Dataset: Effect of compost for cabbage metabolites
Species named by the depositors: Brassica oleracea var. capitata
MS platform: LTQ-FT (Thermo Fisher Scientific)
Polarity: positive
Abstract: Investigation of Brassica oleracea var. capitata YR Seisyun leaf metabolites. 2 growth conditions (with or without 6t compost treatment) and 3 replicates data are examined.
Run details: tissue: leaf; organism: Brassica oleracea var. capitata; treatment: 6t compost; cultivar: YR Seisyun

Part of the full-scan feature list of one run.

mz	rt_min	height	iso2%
189.018	47.38	1.6e4	-
539.603	47.38	1.1e4	-
709.474	47.38	8.7e3	-
380.028	47.41	3.2e4	-
539.624	47.41	1.7e4	-
189.015	47.41	1.7e4	-
223.533	47.41	1.5e4	-
223.530	47.41	9.3e3	-
382.029	47.44	3.2e4	-
189.018	47.44	1.5e4	-
1118.764	47.44	8.2e3	-
555.182	47.50	8.4e3	-
376.021	47.52	1.4e4	-
1315.736	47.55	9.7e3	-
377.047	47.55	8.7e3	-
304.646	47.55	8.6e3	-
391.283	47.55	7.5e3	-
266.232	47.58	2.2e4	-
595.472	47.58	1.2e4	-
717.471	47.58	8.8e3	-
304.645	47.58	7.7e3	-
309.997	47.61	2.7e4	-
683.465	47.61	1.3e4	-
382.029	47.64	3.2e4	-
188.019	47.64	2.4e4	-
556.173	47.64	2.2e4	-
726.345	47.64	1.6e4	-
696.469	47.64	9.9e3	-
497.111	47.64	9.3e3	-
1123.795	47.64	8.8e3	-
327.271	47.67	2.7e4	-
266.232	47.67	2.3e4	-
524.371	47.67	1.4e4	-
610.306	47.67	1.0e4	-
579.366	47.67	9.9e3	-
697.480	47.67	9.7e3	-
1122.645	47.70	1.3e4	-
380.037	47.73	2.4e4	-
117.591	47.73	9.5e3	-
641.381	47.73	8.1e3	-
189.018	47.76	1.7e4	-
634.452	47.76	1.4e4	-
559.364	47.76	6.8e3	-
308.000	47.78	3.0e4	-
310.310	47.78	2.0e4	-
1125.725	47.78	1.0e4	-
378.018	47.78	8.7e3	-
653.381	47.78	7.6e3	-
810.453	47.78	7.6e3	-
1125.758	47.81	9.7e3	-
714.493	47.81	9.4e3	-
125.346	47.84	7.3e3	-
359.749	47.87	1.2e4	-
1121.733	47.90	1.2e4	-
1104.706	47.90	1.2e4	-
327.271	47.93	2.8e4	-
304.641	47.96	2.0e4	-
376.022	47.96	1.5e4	-
1019.749	47.96	1.0e4	-
363.181	47.96	8.7e3	-
715.510	47.99	2.7e4	-
480.157	47.99	1.3e4	-
724.456	47.99	1.2e4	-
519.138	47.99	8.8e3	-
1139.728	47.99	6.8e3	-
693.421	48.02	3.5e4	-
353.268	48.02	2.0e4	-
380.038	48.02	2.0e4	-
897.628	48.02	9.8e3	-
1140.698	48.02	8.4e3	-
495.114	48.05	3.4e4	-
308.000	48.05	3.2e4	-
726.496	48.05	9.2e3	-
1123.716	48.08	4.1e4	-
541.281	48.08	2.7e4	-
710.448	48.08	2.6e4	-
609.238	48.08	1.1e4	-
304.646	48.08	8.0e3	-
709.480	48.08	7.3e3	-
188.019	48.11	2.7e4	-
469.353	48.11	2.6e4	-
1139.695	48.11	1.3e4	-
235.185	48.11	1.2e4	-
707.431	48.11	1.1e4	-
309.997	48.14	3.3e4	-
327.271	48.14	2.7e4	-
266.232	48.14	2.2e4	-
1125.726	48.14	1.3e4	-
1122.642	48.14	9.4e3	-
697.480	48.14	8.8e3	-
381.027	48.14	8.0e3	-
760.594	48.17	1.6e4	-
1125.610	48.20	1.4e4	-
726.345	48.23	1.9e4	-
117.589	48.23	1.5e4	-
1102.619	48.23	1.0e4	-
559.363	48.23	9.7e3	-
377.050	48.23	6.9e3	-
686.447	48.26	1.7e4	-
726.376	48.32	1.7e4	-
